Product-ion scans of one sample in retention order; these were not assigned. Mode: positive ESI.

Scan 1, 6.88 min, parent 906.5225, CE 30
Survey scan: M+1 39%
Major [>30%]: 146.982, 641.452, 765.447, 824.522 | Moderate [5-30%]: 184.072, 642.447

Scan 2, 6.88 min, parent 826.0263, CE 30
Major [>30%]: 184.073 | Moderate [5-30%]: 146.982, 642.457

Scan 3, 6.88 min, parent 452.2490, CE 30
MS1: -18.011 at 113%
Major [>30%]: 133.085, 200.616, 262.917, 307.168

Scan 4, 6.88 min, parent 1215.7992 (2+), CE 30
Major [>30%]: 184.073, 642.463 | Moderate [5-30%]: 302.769, 641.450, 824.523, 1657.375, 1756.715, 2284.068

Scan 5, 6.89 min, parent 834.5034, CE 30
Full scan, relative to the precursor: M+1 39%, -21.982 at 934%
Major [>30%]: 184.073, 192.040, 834.498 | Moderate [5-30%]: 221.185, 293.945

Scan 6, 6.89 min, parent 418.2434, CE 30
Major [>30%]: 50.896, 69.070, 88.112, 121.950, 352.834, 393.857

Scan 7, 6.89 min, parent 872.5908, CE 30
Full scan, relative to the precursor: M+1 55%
Major [>30%]: 184.073 | Moderate [5-30%]: 185.077, 210.094, 267.714 | Minor [<5%]: 396.247

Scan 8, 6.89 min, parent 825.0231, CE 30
Major [>30%]: 146.982, 641.454, 642.457 | Moderate [5-30%]: 184.073, 619.471, 765.446, 766.450 | Minor [<5%]: 335.258, 620.476

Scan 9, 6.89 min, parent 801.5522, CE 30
Major [>30%]: 184.073

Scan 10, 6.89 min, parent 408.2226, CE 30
Major [>30%]: 89.060, 108.082, 169.995, 173.049

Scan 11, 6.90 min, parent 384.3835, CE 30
Major [>30%]: 54.065, 88.112, 97.065, 100.112, 102.127, 128.929, 137.010, 229.838, 284.294

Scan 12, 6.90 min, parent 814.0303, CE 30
Major [>30%]: 184.073

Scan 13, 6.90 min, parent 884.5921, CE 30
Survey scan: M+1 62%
Major [>30%]: 184.073 | Moderate [5-30%]: 212.959, 440.137, 524.313

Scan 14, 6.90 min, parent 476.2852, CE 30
Major [>30%]: 76.858, 78.843, 85.151, 111.911, 163.419

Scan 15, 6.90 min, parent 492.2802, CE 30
Major [>30%]: 66.984, 85.968, 91.860, 170.880, 413.747

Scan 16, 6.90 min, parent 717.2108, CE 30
Major [>30%]: 184.073, 185.077 | Moderate [5-30%]: 89.060, 123.117, 202.107, 216.125, 285.182

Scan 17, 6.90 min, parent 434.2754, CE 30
Major [>30%]: 60.661, 80.885, 83.432, 153.774, 233.847

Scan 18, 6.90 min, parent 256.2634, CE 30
Major [>30%]: 256.264 | Moderate [5-30%]: 52.046, 111.044, 175.008, 223.932

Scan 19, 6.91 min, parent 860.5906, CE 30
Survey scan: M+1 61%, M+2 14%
Major [>30%]: 184.073

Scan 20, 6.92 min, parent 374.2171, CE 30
Major [>30%]: 57.325, 88.112, 176.775, 182.432

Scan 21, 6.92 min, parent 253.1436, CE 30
Major [>30%]: 115.075, 125.096, 203.950, 250.790

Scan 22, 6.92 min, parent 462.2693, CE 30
Major [>30%]: 88.112, 97.064, 99.045, 102.128, 285.274

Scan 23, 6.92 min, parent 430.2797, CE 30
Major [>30%]: 54.860, 59.272, 88.112, 92.563, 208.548, 230.114, 259.370, 307.427

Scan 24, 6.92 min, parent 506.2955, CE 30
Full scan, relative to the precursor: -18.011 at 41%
Major [>30%]: 88.112, 123.864, 213.201, 310.688, 477.502

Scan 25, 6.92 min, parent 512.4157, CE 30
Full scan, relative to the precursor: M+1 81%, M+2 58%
Major [>30%]: 65.051, 77.962, 77.968, 89.060, 128.086, 133.086, 177.112, 327.202

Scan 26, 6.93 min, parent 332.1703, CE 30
Major [>30%]: 56.893, 77.350, 82.007, 134.244, 248.415

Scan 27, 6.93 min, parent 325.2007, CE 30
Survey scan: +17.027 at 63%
Major [>30%]: 66.033, 93.893, 191.107, 199.803, 253.752

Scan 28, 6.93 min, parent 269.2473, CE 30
Major [>30%]: 55.558, 99.341, 121.102

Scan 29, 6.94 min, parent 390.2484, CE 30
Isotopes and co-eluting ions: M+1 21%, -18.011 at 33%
Major [>30%]: 88.112, 149.023 | Moderate [5-30%]: 66.984, 96.911, 167.035, 188.014, 327.057

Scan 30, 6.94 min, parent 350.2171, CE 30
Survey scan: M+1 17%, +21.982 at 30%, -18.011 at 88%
Major [>30%]: 65.947, 184.710, 188.849, 242.106

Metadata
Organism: Caenorhabditis elegans
Acquired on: Thermo Orbitrap ID-X Tribrid
Study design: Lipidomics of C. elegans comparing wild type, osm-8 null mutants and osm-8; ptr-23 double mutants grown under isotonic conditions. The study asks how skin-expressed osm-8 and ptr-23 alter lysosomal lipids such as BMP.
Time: day 1 adult
Material: whole worms (day 1 adults)
Medium: NGM plates with OP50, 51 mM NaCl
Genotype: wild type
Method: positive mode lipidomics, C18
Project: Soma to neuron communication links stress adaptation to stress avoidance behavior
